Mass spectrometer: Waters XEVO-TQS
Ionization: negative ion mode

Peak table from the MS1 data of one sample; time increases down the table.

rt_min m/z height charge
7.27 59.914 1.1e6 -
7.31 140.457 2.4e6 -
7.31 147.179 2.0e6 -
7.31 146.859 1.9e6 -
7.31 136.744 1.6e6 -
7.31 165.682 1.4e6 -
7.31 200.958 1.4e6 -
7.31 154.478 1.3e6 -
7.31 196.988 1.3e6 -
7.31 127.909 1.2e6 -
7.31 200.829 1.2e6 -
7.31 136.680 1.1e6 -
7.31 141.353 8.7e5 -
7.31 125.796 7.9e5 -
7.35 72.784 5.6e6 -
7.35 216.386 2.1e6 -
7.35 214.914 1.4e6 -
7.35 265.105 7.8e5 -
7.40 166.002 1.7e6 -
7.40 256.078 1.6e6 -
7.40 137.256 1.3e6 -
7.44 154.606 1.5e6 -
7.44 123.811 7.5e5 -
7.49 154.926 2.8e6 -
7.49 173.236 1.9e6 -
7.49 136.936 1.9e6 -
7.49 154.734 1.8e6 -
7.49 60.171 1.1e6 -
7.49 127.973 7.5e5 -
7.53 173.108 2.9e6 -
7.53 196.668 1.8e6 -
7.57 211.393 6.5e5 -
7.62 120.866 5.0e6 -
7.62 114.720 2.5e6 -
7.62 174.773 1.9e6 -
7.62 150.637 1.8e6 -
7.62 165.938 1.5e6 -
7.62 233.096 1.4e6 -
7.62 201.150 1.1e6 -
7.66 133.287 6.3e6 -
7.66 133.351 3.7e6 -
7.66 172.724 3.0e6 -
7.66 132.390 2.1e6 -
7.70 132.774 6.6e6 -
7.70 115.232 2.6e6 -
7.70 172.532 1.8e6 -
7.70 172.468 1.7e6 -
7.70 77.073 1.4e6 -
7.70 172.404 1.1e6 -
7.75 115.104 3.2e6 -
7.75 172.980 2.6e6 -
7.75 233.224 1.9e6 -
7.75 114.400 1.4e6 -
7.75 127.717 1.2e6 -
7.75 208.576 1.0e6 -
7.75 136.168 8.8e5 -
7.79 61.579 6.1e6 -
7.79 172.660 4.7e6 -
7.79 133.415 1.9e6 -
7.79 88.854 8.1e5 -
7.84 132.582 6.5e6 -
7.84 132.838 6.4e6 -
7.84 132.518 5.1e6 -
7.84 172.788 3.8e6 -
7.84 114.528 1.8e6 -
7.84 154.798 1.8e6 -
7.84 59.979 1.4e6 -
7.88 172.596 3.0e6 -
7.88 232.967 2.4e6 -
7.88 118.625 2.4e6 -
7.88 132.454 2.4e6 -
7.88 114.656 2.2e6 -
7.88 232.839 1.4e6 -
7.88 173.300 1.4e6 -
7.88 255.630 1.3e6 -
7.88 166.066 1.3e6 -
7.88 201.086 1.1e6 -
7.92 253.005 3.7e6 -
7.92 241.034 1.8e6 -
7.92 308.637 1.7e6 -
7.92 308.893 1.6e6 -
7.92 241.098 1.6e6 -
7.92 253.261 1.4e6 -
7.92 60.043 1.4e6 -
7.92 450.558 1.2e6 -
7.92 265.361 1.1e6 -
7.92 253.326 1.1e6 -
7.97 194.619 6.4e6 -
7.97 194.748 6.3e6 -
7.97 194.491 6.0e6 -
7.97 194.684 5.2e6 -
7.97 195.196 4.0e6 -
7.97 252.941 3.9e6 -
7.97 194.427 3.8e6 -
7.97 253.069 3.7e6 -
7.97 252.877 3.1e6 -
7.97 253.133 2.2e6 -
7.97 253.197 1.8e6 -
7.97 240.778 1.7e6 -
7.97 136.104 1.1e6 -
